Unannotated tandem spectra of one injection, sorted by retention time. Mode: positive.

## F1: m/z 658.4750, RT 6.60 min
214.154, 100%; 173.150, 96%; 243.175, 74%; 283.263, 62%; 115.106, 59%; 185.130, 58%; 81.025, 57%; 117.088, 43%; 101.090, 39%; 231.196, 35%; 301.220, 26%; 175.129, 25%; 272.197, 23%; 307.247, 21%; 291.215, 16%; 108.082, 15%; 233.174, 14%; 655.514, 14%; 118.088, 13%; 607.390, 13%; 486.342, 12%; 427.308, 11%

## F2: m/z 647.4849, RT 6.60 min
337.104, 100%; 115.106, 16%; 117.086, 14%; 175.129, 12%; 338.106, 9%; 233.174, 8%; 173.151, 8%; 645.493, 3%; 349.262, 3%; 645.407, 2%; 115.071, 2%; 159.129, 2%; 103.072, 2%; 155.099, 2%; 231.194, 2%; 290.228, 2%; 291.212, 2%; 175.161, 2%; 99.072, 2%; 118.093, 2%; 185.115, 2%; 307.141, 1%

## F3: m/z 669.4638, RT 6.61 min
669.467, 100%; 365.135, 16%; 667.485, 11%; 667.558, 11%; 325.195, 8%; 666.987, 8%; 666.441, 6%; 117.092, 5%; 369.247, 5%; 666.786, 5%; 108.082, 4%; 666.523, 4%; 185.123, 4%; 153.090, 4%; 173.157, 4%; 327.137, 4%; 524.343, 4%; 620.894, 4%; 96.052, 3%; 174.983, 3%; 490.434, 3%; 177.117, 3%

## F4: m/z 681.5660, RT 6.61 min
365.135, 100%; 337.105, 43%; 117.086, 28%; 175.130, 27%; 366.141, 24%; 681.565, 21%; 233.174, 17%; 108.081, 15%; 115.071, 10%; 166.123, 9%; 137.103, 8%; 338.105, 6%; 157.120, 6%; 291.216, 5%; 99.075, 5%; 101.089, 5%; 87.038, 4%; 234.177, 4%; 204.151, 4%; 679.550, 3%; 118.090, 3%; 176.136, 3%

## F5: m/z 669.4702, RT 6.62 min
669.467, 100%; 666.983, 14%; 325.198, 13%; 365.139, 11%; 667.498, 9%; 666.559, 7%; 175.125, 6%; 665.527, 6%; 337.230, 5%; 315.740, 5%; 667.463, 5%; 173.163, 5%; 666.497, 5%; 311.180, 4%; 87.036, 4%; 659.475, 4%; 119.081, 4%; 648.628, 4%; 232.104, 4%; 254.200, 4%; 137.102, 3%; 162.104, 3%

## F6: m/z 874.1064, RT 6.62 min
874.104, 100%; 872.605, 65%; 117.084, 24%; 115.071, 18%; 291.211, 17%; 505.337, 13%; 871.635, 11%; 871.692, 10%; 233.178, 10%; 854.575, 9%; 332.173, 9%; 273.697, 9%; 271.202, 8%; 700.963, 8%; 871.581, 8%; 157.120, 8%; 228.208, 8%; 331.727, 8%; 175.093, 7%; 329.241, 7%; 498.330, 7%; 475.292, 7%

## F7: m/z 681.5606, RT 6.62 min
365.136, 100%; 337.106, 59%; 117.085, 33%; 175.130, 30%; 681.566, 20%; 108.081, 18%; 233.173, 17%; 366.140, 15%; 166.124, 11%; 137.103, 10%; 115.070, 9%; 338.107, 9%; 195.149, 7%; 291.216, 7%; 87.038, 6%; 99.076, 6%; 157.117, 6%; 367.138, 6%; 679.540, 5%; 262.197, 4%; 204.149, 4%; 224.168, 4%

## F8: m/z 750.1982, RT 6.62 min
117.086, 100%; 137.103, 87%; 195.146, 79%; 283.263, 69%; 748.518, 63%; 108.081, 57%; 157.117, 56%; 175.131, 54%; 273.191, 51%; 233.175, 41%; 680.482, 37%; 99.075, 32%; 115.068, 30%; 389.259, 30%; 505.335, 30%; 309.114, 29%; 166.128, 27%; 547.412, 27%; 244.155, 27%; 301.191, 26%; 215.149, 25%; 746.636, 25%

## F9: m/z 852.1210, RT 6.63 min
233.175, 100%; 262.196, 71%; 117.085, 69%; 175.130, 69%; 166.125, 49%; 291.215, 43%; 137.102, 30%; 157.122, 28%; 204.154, 26%; 115.069, 26%; 108.083, 25%; 349.261, 23%; 99.072, 23%; 101.091, 21%; 309.225, 17%; 176.134, 15%; 425.307, 14%; 215.159, 13%; 159.138, 12%; 367.266, 12%; 263.200, 11%; 407.305, 11%

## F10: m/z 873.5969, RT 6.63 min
873.597, 100%; 871.123, 9%; 871.582, 6%; 117.084, 6%; 621.419, 5%; 871.625, 5%; 214.132, 4%; 870.614, 4%; 157.111, 4%; 871.682, 4%; 871.710, 4%; 159.131, 3%; 186.118, 3%; 872.091, 3%; 255.152, 3%; 746.271, 3%; 854.590, 3%; 612.955, 3%; 737.511, 3%; 382.225, 3%; 389.247, 3%; 339.215, 2%

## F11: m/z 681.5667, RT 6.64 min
365.135, 100%; 337.103, 53%; 117.086, 30%; 681.564, 28%; 366.139, 27%; 175.130, 25%; 233.173, 16%; 108.080, 15%; 338.106, 9%; 137.103, 9%; 115.071, 7%; 99.074, 7%; 166.125, 6%; 679.555, 6%; 87.038, 4%; 101.090, 4%; 425.318, 4%; 291.217, 4%; 157.118, 4%; 541.396, 3%; 176.136, 3%; 204.154, 3%

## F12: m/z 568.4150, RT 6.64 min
485.380, 100%; 117.085, 66%; 175.132, 52%; 310.313, 44%; 108.080, 29%; 486.390, 27%; 115.070, 19%; 203.171, 18%; 282.278, 17%; 565.562, 16%; 566.584, 15%; 166.127, 14%; 327.337, 13%; 99.079, 12%; 487.391, 12%; 109.084, 10%; 87.038, 9%; 233.184, 9%; 425.321, 9%; 146.114, 9%; 175.088, 8%; 310.280, 8%

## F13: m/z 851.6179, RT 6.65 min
233.174, 100%; 175.130, 90%; 117.085, 65%; 115.071, 43%; 108.082, 40%; 262.194, 38%; 137.102, 35%; 349.259, 32%; 195.148, 25%; 157.117, 25%; 204.151, 25%; 99.073, 24%; 166.125, 23%; 101.089, 22%; 291.216, 21%; 407.298, 17%; 87.036, 17%; 483.357, 14%; 159.132, 14%; 541.396, 14%; 367.265, 13%; 320.239, 13%

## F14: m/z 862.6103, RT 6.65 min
859.072, 100%; 273.186, 99%; 244.160, 94%; 215.143, 88%; 157.118, 80%; 117.085, 79%; 99.075, 70%; 859.589, 68%; 175.132, 63%; 302.205, 63%; 186.123, 60%; 858.573, 59%; 679.459, 55%; 447.294, 48%; 737.495, 48%; 445.281, 47%; 331.228, 46%; 115.070, 46%; 389.255, 44%; 185.112, 43%; 795.546, 40%; 214.135, 39%

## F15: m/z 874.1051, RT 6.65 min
874.106, 100%; 872.597, 38%; 871.627, 13%; 871.121, 10%; 186.119, 6%; 872.123, 5%; 117.084, 5%; 233.175, 4%; 157.120, 4%; 87.037, 4%; 870.929, 4%; 870.108, 3%; 157.099, 3%; 389.781, 3%; 447.294, 3%; 389.273, 3%; 115.074, 3%; 823.239, 2%; 872.195, 2%; 99.074, 2%; 505.359, 2%; 870.629, 2%

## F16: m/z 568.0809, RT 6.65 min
485.380, 100%; 175.130, 42%; 117.086, 30%; 486.391, 29%; 108.082, 26%; 115.070, 18%; 87.037, 18%; 137.107, 17%; 166.124, 15%; 99.077, 15%; 310.313, 14%; 233.171, 12%; 425.311, 11%; 565.569, 10%; 101.094, 10%; 234.181, 8%; 291.219, 8%; 176.140, 7%; 299.310, 7%; 99.042, 6%; 485.329, 6%; 526.328, 6%

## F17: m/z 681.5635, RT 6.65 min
365.135, 100%; 337.105, 51%; 681.564, 36%; 175.131, 22%; 117.086, 21%; 366.138, 20%; 233.174, 19%; 338.110, 9%; 108.080, 9%; 115.071, 9%; 137.103, 8%; 166.126, 7%; 679.542, 7%; 157.117, 6%; 99.074, 6%; 291.212, 6%; 195.146, 4%; 87.039, 3%; 483.353, 3%; 349.255, 3%; 407.303, 3%; 367.140, 3%

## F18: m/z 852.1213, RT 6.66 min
233.173, 100%; 175.129, 88%; 117.086, 69%; 291.216, 55%; 137.103, 48%; 262.194, 45%; 166.124, 38%; 108.080, 36%; 204.152, 34%; 195.145, 32%; 157.119, 28%; 99.074, 23%; 101.091, 23%; 115.071, 22%; 349.255, 18%; 425.312, 18%; 320.237, 16%; 291.717, 14%; 483.354, 14%; 367.268, 12%; 292.218, 11%; 541.393, 10%

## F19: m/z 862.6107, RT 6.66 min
859.083, 100%; 505.335, 70%; 115.071, 66%; 157.119, 63%; 117.087, 60%; 679.461, 59%; 273.183, 56%; 858.581, 55%; 215.141, 54%; 233.172, 52%; 859.580, 52%; 244.165, 51%; 175.131, 50%; 389.254, 47%; 302.206, 45%; 563.379, 45%; 621.411, 38%; 737.497, 38%; 186.120, 37%; 795.545, 37%; 243.157, 36%; 503.323, 36%

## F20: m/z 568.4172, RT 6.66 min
485.380, 100%; 108.082, 86%; 117.086, 65%; 486.385, 49%; 175.131, 35%; 137.101, 31%; 115.071, 24%; 99.074, 21%; 233.176, 20%; 87.038, 20%; 487.387, 19%; 195.145, 19%; 309.232, 17%; 166.123, 16%; 291.219, 15%; 565.568, 14%; 541.394, 11%; 483.363, 11%; 159.134, 10%; 407.309, 10%; 299.304, 10%; 189.167, 10%

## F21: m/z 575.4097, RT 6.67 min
117.087, 100%; 108.078, 65%; 175.131, 49%; 337.103, 41%; 447.290, 40%; 389.248, 31%; 166.122, 29%; 291.208, 28%; 196.137, 28%; 137.100, 27%; 99.075, 26%; 81.025, 24%; 215.142, 24%; 195.800, 23%; 573.452, 22%; 138.105, 20%; 157.116, 20%; 572.043, 19%; 233.173, 18%; 87.041, 18%; 186.120, 18%; 261.110, 16%

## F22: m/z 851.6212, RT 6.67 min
233.172, 100%; 175.130, 91%; 117.086, 77%; 291.216, 60%; 262.196, 51%; 166.124, 38%; 204.151, 35%; 101.091, 33%; 108.080, 32%; 157.118, 29%; 87.037, 28%; 115.071, 27%; 137.104, 21%; 159.133, 20%; 99.075, 20%; 195.148, 19%; 407.301, 16%; 349.260, 16%; 425.306, 14%; 320.236, 12%; 483.351, 12%; 309.226, 11%

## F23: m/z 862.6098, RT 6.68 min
859.078, 100%; 858.579, 83%; 175.130, 78%; 215.142, 67%; 117.087, 67%; 186.123, 64%; 621.420, 62%; 679.460, 58%; 302.208, 58%; 244.164, 58%; 273.183, 57%; 505.335, 55%; 563.379, 54%; 389.250, 49%; 331.227, 49%; 447.292, 47%; 859.581, 47%; 233.173, 45%; 853.593, 43%; 99.076, 38%; 185.113, 37%; 157.119, 36%

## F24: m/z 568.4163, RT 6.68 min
485.379, 100%; 108.081, 79%; 175.129, 73%; 117.086, 69%; 486.387, 38%; 115.070, 30%; 137.101, 22%; 166.124, 19%; 233.173, 16%; 87.040, 13%; 101.091, 13%; 157.120, 13%; 310.311, 13%; 487.383, 12%; 291.212, 11%; 407.294, 8%; 565.549, 6%; 349.256, 6%; 486.347, 6%; 426.296, 5%; 97.057, 5%; 77.055, 5%

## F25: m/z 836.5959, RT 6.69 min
117.086, 100%; 175.130, 100%; 233.170, 65%; 108.080, 61%; 291.220, 51%; 166.127, 46%; 87.038, 40%; 115.072, 39%; 137.102, 38%; 99.074, 37%; 195.147, 36%; 101.092, 32%; 157.117, 32%; 244.165, 24%; 159.128, 22%; 320.236, 20%; 176.136, 17%; 833.612, 17%; 204.153, 16%; 593.389, 15%; 227.204, 15%; 349.256, 15%

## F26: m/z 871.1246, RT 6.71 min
871.128, 100%; 157.119, 63%; 186.122, 48%; 244.166, 45%; 737.492, 44%; 505.340, 43%; 117.087, 42%; 157.096, 42%; 619.400, 41%; 99.075, 40%; 291.216, 40%; 796.546, 39%; 447.298, 39%; 563.372, 38%; 115.073, 38%; 853.581, 36%; 206.134, 34%; 621.425, 32%; 868.570, 32%; 313.200, 30%; 302.707, 29%; 854.601, 29%

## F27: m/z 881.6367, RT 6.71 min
175.130, 100%; 117.085, 59%; 233.173, 59%; 262.194, 51%; 349.258, 46%; 115.071, 39%; 291.216, 32%; 108.079, 32%; 166.126, 26%; 99.074, 23%; 101.089, 21%; 204.151, 21%; 287.183, 20%; 320.755, 20%; 261.136, 17%; 879.562, 17%; 483.354, 16%; 291.713, 16%; 293.199, 16%; 378.774, 16%; 465.342, 15%; 116.073, 15%

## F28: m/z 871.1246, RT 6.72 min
871.124, 100%; 447.298, 30%; 99.076, 28%; 117.084, 27%; 679.457, 26%; 795.540, 24%; 157.100, 24%; 621.420, 21%; 157.118, 20%; 175.130, 17%; 563.379, 15%; 215.144, 14%; 244.163, 14%; 737.498, 13%; 186.119, 13%; 680.447, 13%; 505.339, 12%; 87.038, 12%; 389.270, 12%; 853.623, 12%; 503.318, 11%; 214.135, 11%

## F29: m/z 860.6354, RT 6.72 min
175.130, 100%; 244.163, 100%; 273.187, 99%; 302.206, 95%; 186.122, 95%; 621.415, 91%; 215.143, 89%; 117.087, 87%; 858.577, 79%; 447.294, 76%; 563.378, 76%; 737.499, 71%; 233.174, 70%; 505.332, 68%; 389.252, 67%; 859.081, 65%; 679.461, 63%; 157.118, 59%; 101.091, 54%; 99.074, 53%; 157.099, 51%; 795.543, 49%

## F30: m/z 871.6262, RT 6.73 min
871.623, 100%; 737.510, 21%; 175.130, 17%; 244.166, 17%; 215.141, 16%; 505.339, 16%; 186.123, 16%; 868.653, 15%; 679.463, 13%; 621.402, 11%; 115.069, 11%; 447.292, 11%; 157.119, 10%; 870.111, 10%; 389.250, 10%; 795.527, 10%; 564.394, 9%; 505.867, 9%; 869.640, 9%; 563.384, 9%; 233.171, 9%; 273.197, 9%

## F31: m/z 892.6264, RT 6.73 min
175.129, 100%; 215.145, 68%; 621.419, 63%; 273.189, 58%; 117.085, 56%; 233.175, 50%; 737.498, 46%; 679.460, 44%; 99.074, 41%; 447.290, 40%; 302.211, 38%; 186.122, 36%; 244.164, 36%; 157.099, 33%; 505.330, 31%; 795.559, 30%; 389.256, 28%; 889.654, 27%; 563.388, 27%; 862.605, 26%; 331.211, 21%; 264.180, 19%

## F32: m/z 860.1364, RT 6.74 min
186.122, 100%; 273.187, 99%; 244.165, 84%; 302.206, 83%; 679.463, 75%; 215.143, 70%; 563.375, 70%; 175.129, 65%; 331.226, 64%; 447.294, 63%; 621.420, 59%; 505.335, 58%; 389.252, 56%; 117.086, 56%; 101.090, 52%; 737.504, 51%; 233.172, 50%; 795.542, 48%; 858.579, 41%; 157.098, 37%; 853.590, 34%; 360.251, 33%

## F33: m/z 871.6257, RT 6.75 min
871.625, 100%; 505.347, 33%; 679.454, 31%; 117.085, 30%; 244.161, 27%; 447.293, 25%; 621.423, 24%; 331.227, 23%; 795.556, 21%; 273.180, 16%; 737.497, 16%; 563.392, 15%; 389.261, 15%; 186.127, 13%; 215.152, 13%; 862.620, 13%; 235.156, 12%; 680.465, 11%; 295.158, 11%; 99.077, 10%; 738.499, 10%; 869.659, 10%

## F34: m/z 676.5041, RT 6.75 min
365.135, 100%; 337.104, 43%; 366.138, 21%; 117.087, 13%; 115.107, 12%; 173.149, 11%; 175.131, 11%; 338.108, 7%; 283.261, 4%; 101.096, 3%; 108.080, 3%; 115.069, 3%; 291.215, 3%; 133.082, 2%; 233.179, 2%; 338.073, 2%; 234.176, 2%; 259.197, 2%; 244.161, 2%; 656.605, 2%; 97.094, 2%; 269.259, 2%

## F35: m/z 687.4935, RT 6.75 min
117.085, 100%; 175.130, 73%; 233.173, 55%; 309.277, 52%; 310.280, 32%; 173.153, 32%; 137.104, 28%; 607.375, 28%; 101.089, 27%; 115.108, 27%; 108.081, 23%; 243.173, 20%; 157.122, 19%; 176.135, 17%; 185.134, 17%; 115.071, 17%; 166.125, 17%; 214.154, 16%; 685.502, 15%; 195.798, 15%; 551.446, 13%; 599.433, 13%

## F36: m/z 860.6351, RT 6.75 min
273.185, 100%; 244.163, 87%; 175.130, 76%; 117.086, 75%; 215.143, 74%; 302.206, 73%; 679.459, 68%; 737.501, 68%; 186.121, 68%; 331.230, 62%; 233.173, 51%; 389.257, 51%; 447.296, 51%; 505.337, 49%; 563.375, 49%; 157.117, 47%; 101.090, 44%; 99.075, 43%; 621.415, 40%; 795.540, 36%; 360.249, 31%; 206.139, 27%

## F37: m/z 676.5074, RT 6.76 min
365.136, 100%; 337.105, 37%; 117.088, 20%; 175.131, 15%; 366.142, 15%; 173.153, 12%; 115.107, 10%; 283.265, 7%; 233.169, 4%; 116.111, 4%; 175.156, 3%; 291.212, 3%; 673.477, 3%; 101.093, 3%; 166.125, 3%; 338.107, 3%; 174.144, 3%; 349.264, 2%; 231.194, 2%; 407.308, 2%; 337.159, 2%; 203.166, 2%

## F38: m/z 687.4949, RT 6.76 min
117.087, 100%; 175.131, 76%; 309.274, 59%; 185.130, 49%; 233.174, 48%; 108.082, 45%; 115.071, 41%; 166.124, 32%; 115.106, 29%; 159.134, 26%; 137.102, 25%; 173.150, 24%; 301.215, 23%; 176.129, 18%; 291.220, 18%; 195.145, 18%; 87.038, 17%; 81.025, 16%; 487.328, 16%; 563.380, 15%; 157.120, 14%; 214.157, 14%

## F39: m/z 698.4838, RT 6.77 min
698.489, 100%; 617.460, 44%; 117.085, 14%; 137.103, 12%; 696.518, 11%; 173.145, 10%; 695.573, 8%; 81.025, 8%; 267.175, 8%; 166.123, 8%; 247.832, 8%; 283.264, 8%; 438.794, 8%; 467.307, 7%; 186.122, 7%; 157.117, 6%; 87.035, 6%; 157.102, 6%; 185.130, 6%; 215.144, 6%; 618.469, 6%; 331.229, 6%

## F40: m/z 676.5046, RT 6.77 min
365.137, 100%; 337.103, 45%; 173.152, 13%; 117.085, 12%; 366.138, 11%; 175.131, 9%; 115.107, 7%; 233.171, 5%; 283.267, 5%; 338.109, 4%; 291.208, 4%; 231.193, 4%; 367.157, 3%; 176.136, 3%; 349.259, 2%; 159.133, 2%; 232.194, 2%; 115.067, 2%; 596.499, 2%; 101.090, 2%; 118.091, 2%; 234.175, 2%

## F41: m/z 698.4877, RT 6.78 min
698.489, 100%; 617.457, 64%; 247.827, 18%; 618.474, 13%; 305.900, 12%; 173.151, 11%; 166.126, 11%; 248.159, 11%; 409.266, 11%; 696.489, 11%; 696.566, 9%; 525.847, 8%; 380.736, 8%; 389.255, 8%; 505.334, 7%; 695.583, 7%; 175.130, 7%; 367.147, 7%; 438.290, 7%; 312.140, 6%; 438.794, 6%; 486.347, 6%

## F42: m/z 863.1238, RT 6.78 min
215.144, 100%; 186.121, 97%; 273.189, 78%; 447.296, 78%; 244.165, 71%; 621.421, 64%; 233.172, 59%; 117.087, 58%; 389.252, 56%; 302.208, 53%; 175.129, 47%; 505.336, 47%; 679.464, 47%; 737.505, 46%; 331.225, 43%; 563.377, 41%; 157.120, 40%; 115.070, 36%; 101.091, 36%; 795.546, 35%; 157.104, 33%; 206.137, 29%

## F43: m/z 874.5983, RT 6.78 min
874.608, 100%; 871.625, 19%; 871.120, 13%; 175.131, 8%; 505.336, 5%; 872.624, 5%; 157.101, 4%; 117.089, 4%; 331.219, 4%; 679.445, 3%; 872.105, 3%; 872.576, 3%; 863.117, 3%; 159.135, 3%; 796.562, 3%; 795.534, 3%; 206.140, 3%; 232.084, 3%; 563.378, 3%; 737.497, 3%; 871.525, 3%; 257.107, 3%

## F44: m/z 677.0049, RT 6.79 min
365.135, 100%; 337.105, 57%; 117.086, 19%; 366.137, 17%; 173.152, 15%; 175.128, 12%; 115.108, 10%; 338.114, 7%; 233.174, 4%; 675.359, 4%; 115.072, 3%; 283.267, 3%; 291.219, 3%; 118.089, 3%; 116.109, 2%; 465.349, 2%; 675.465, 2%; 174.148, 2%; 95.079, 2%; 176.134, 2%; 367.136, 2%; 248.160, 2%

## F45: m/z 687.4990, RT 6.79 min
175.127, 100%; 233.174, 92%; 117.085, 79%; 173.151, 60%; 214.154, 60%; 309.274, 43%; 115.107, 43%; 108.082, 41%; 101.091, 40%; 115.070, 40%; 166.122, 37%; 176.131, 33%; 685.435, 33%; 227.201, 33%; 243.179, 29%; 137.102, 26%; 685.493, 23%; 224.173, 23%; 159.141, 22%; 607.367, 21%; 685.570, 19%; 185.133, 19%

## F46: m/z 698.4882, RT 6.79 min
698.487, 100%; 617.462, 54%; 618.455, 12%; 137.101, 11%; 696.505, 10%; 175.132, 10%; 81.024, 9%; 678.694, 9%; 695.468, 9%; 157.118, 9%; 243.172, 8%; 309.275, 8%; 466.296, 8%; 313.194, 7%; 696.558, 7%; 273.184, 6%; 290.152, 6%; 427.299, 6%; 448.295, 6%; 447.310, 6%; 325.219, 6%; 232.117, 5%

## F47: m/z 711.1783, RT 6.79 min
365.137, 100%; 708.588, 90%; 707.575, 76%; 366.131, 39%; 117.087, 35%; 709.587, 28%; 215.144, 24%; 99.076, 23%; 233.169, 23%; 227.196, 17%; 175.130, 13%; 195.141, 10%; 137.103, 9%; 708.496, 9%; 503.316, 8%; 224.172, 8%; 115.076, 8%; 195.905, 7%; 447.292, 7%; 708.656, 7%; 157.120, 7%; 115.062, 7%

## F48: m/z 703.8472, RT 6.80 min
365.135, 100%; 117.086, 35%; 175.128, 30%; 233.175, 24%; 137.108, 22%; 166.126, 20%; 115.071, 18%; 108.080, 18%; 699.999, 17%; 366.134, 12%; 700.490, 11%; 204.148, 9%; 291.211, 9%; 309.275, 8%; 283.263, 8%; 328.243, 7%; 81.063, 7%; 99.074, 7%; 118.092, 7%; 173.154, 7%; 309.228, 7%; 394.244, 6%

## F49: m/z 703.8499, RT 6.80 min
365.134, 100%; 117.086, 72%; 175.129, 60%; 233.174, 36%; 366.141, 25%; 115.072, 25%; 166.126, 21%; 108.080, 17%; 291.215, 16%; 283.263, 15%; 137.102, 14%; 204.153, 14%; 99.076, 13%; 195.145, 12%; 157.120, 10%; 101.093, 9%; 701.497, 9%; 173.153, 8%; 234.174, 7%; 224.171, 7%; 227.169, 7%; 273.193, 7%

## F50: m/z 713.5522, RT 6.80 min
713.551, 100%; 175.127, 26%; 166.125, 20%; 365.132, 14%; 99.074, 13%; 302.208, 12%; 233.169, 12%; 710.590, 12%; 117.084, 12%; 196.134, 12%; 243.165, 12%; 564.380, 12%; 137.104, 11%; 273.198, 11%; 389.253, 11%; 679.465, 11%; 438.282, 10%; 563.382, 10%; 215.143, 10%; 425.311, 10%; 108.081, 10%; 293.203, 9%

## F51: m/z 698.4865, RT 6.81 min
617.458, 100%; 698.485, 99%; 618.463, 29%; 175.131, 27%; 696.013, 17%; 247.825, 16%; 117.086, 16%; 438.286, 14%; 231.196, 13%; 233.170, 13%; 495.330, 12%; 380.246, 12%; 696.511, 10%; 313.702, 10%; 695.576, 10%; 115.103, 9%; 215.164, 9%; 99.075, 8%; 108.075, 8%; 191.124, 8%; 167.082, 7%; 467.311, 7%

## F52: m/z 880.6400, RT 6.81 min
175.128, 100%; 117.085, 82%; 233.173, 74%; 157.118, 50%; 262.194, 34%; 108.081, 34%; 101.091, 31%; 291.713, 29%; 166.125, 28%; 137.102, 28%; 425.319, 26%; 204.154, 25%; 349.255, 24%; 291.213, 24%; 320.238, 24%; 99.076, 23%; 115.070, 21%; 715.515, 19%; 159.134, 18%; 176.132, 15%; 263.197, 15%; 224.168, 14%

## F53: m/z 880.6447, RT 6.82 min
175.130, 100%; 117.087, 82%; 233.171, 55%; 262.196, 45%; 115.071, 44%; 291.215, 43%; 101.090, 40%; 159.135, 40%; 157.119, 36%; 166.125, 36%; 349.255, 30%; 99.073, 26%; 320.238, 24%; 137.102, 24%; 87.038, 24%; 300.223, 23%; 204.154, 22%; 224.166, 20%; 173.115, 16%; 425.322, 15%; 465.349, 14%; 407.301, 14%

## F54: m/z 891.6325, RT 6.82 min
888.104, 100%; 887.598, 74%; 355.071, 70%; 117.086, 55%; 175.133, 52%; 356.071, 50%; 371.101, 47%; 445.125, 41%; 186.120, 41%; 115.070, 37%; 888.598, 37%; 215.147, 36%; 273.188, 32%; 429.090, 32%; 737.503, 31%; 233.174, 30%; 372.105, 29%; 299.057, 28%; 302.202, 27%; 387.228, 26%; 735.490, 26%; 563.380, 26%

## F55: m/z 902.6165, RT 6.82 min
902.621, 100%; 900.653, 13%; 900.149, 11%; 899.632, 10%; 795.536, 7%; 901.101, 6%; 175.134, 5%; 899.969, 5%; 737.501, 5%; 159.124, 5%; 157.120, 5%; 900.075, 4%; 117.086, 4%; 233.165, 4%; 231.170, 4%; 418.816, 3%; 505.322, 3%; 793.516, 3%; 619.411, 3%; 900.241, 3%; 251.182, 3%; 284.267, 3%

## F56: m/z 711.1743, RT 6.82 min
707.580, 100%; 365.137, 73%; 366.140, 64%; 708.579, 58%; 117.088, 36%; 709.585, 30%; 175.131, 30%; 186.119, 22%; 227.201, 19%; 157.121, 17%; 320.233, 16%; 115.072, 15%; 195.798, 14%; 291.221, 12%; 167.126, 11%; 254.175, 11%; 679.455, 11%; 137.100, 11%; 274.210, 10%; 707.487, 10%; 349.254, 9%; 99.074, 9%

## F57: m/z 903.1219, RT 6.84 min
903.123, 100%; 901.619, 41%; 900.654, 11%; 900.170, 9%; 901.150, 7%; 87.040, 5%; 680.465, 5%; 621.418, 5%; 900.301, 4%; 563.379, 4%; 175.128, 4%; 899.671, 4%; 115.073, 4%; 899.958, 4%; 505.334, 4%; 899.628, 4%; 99.072, 3%; 302.209, 3%; 215.152, 3%; 372.103, 3%; 622.407, 3%; 233.183, 3%

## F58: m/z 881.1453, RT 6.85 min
175.130, 100%; 117.086, 84%; 233.174, 75%; 262.196, 52%; 204.152, 47%; 291.215, 44%; 115.070, 38%; 137.103, 35%; 349.256, 30%; 157.119, 28%; 101.091, 26%; 166.125, 25%; 195.147, 21%; 108.081, 20%; 99.075, 17%; 159.135, 16%; 407.300, 15%; 320.235, 15%; 118.092, 13%; 87.038, 13%; 176.132, 12%; 367.267, 12%

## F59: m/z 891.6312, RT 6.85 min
888.100, 100%; 887.599, 71%; 175.129, 68%; 117.086, 67%; 273.185, 58%; 186.122, 53%; 302.708, 53%; 99.075, 48%; 888.596, 45%; 331.229, 44%; 447.297, 42%; 215.139, 40%; 243.150, 38%; 233.174, 38%; 235.158, 37%; 737.495, 37%; 272.176, 36%; 889.092, 34%; 244.164, 32%; 387.234, 31%; 157.119, 30%; 680.459, 30%

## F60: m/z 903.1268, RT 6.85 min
903.126, 100%; 901.620, 32%; 900.148, 8%; 900.645, 7%; 899.662, 5%; 679.464, 4%; 901.150, 4%; 101.094, 3%; 899.951, 3%; 563.380, 3%; 117.086, 3%; 175.132, 3%; 621.418, 3%; 900.275, 3%; 447.298, 3%; 395.367, 3%; 115.069, 2%; 796.543, 2%; 737.502, 2%; 738.507, 2%; 622.413, 2%; 900.979, 2%

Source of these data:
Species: Homo sapiens
Mass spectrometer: maXis
Material: skin
Clinical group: healthy
Dataset: DrugMetabolism
Keywords: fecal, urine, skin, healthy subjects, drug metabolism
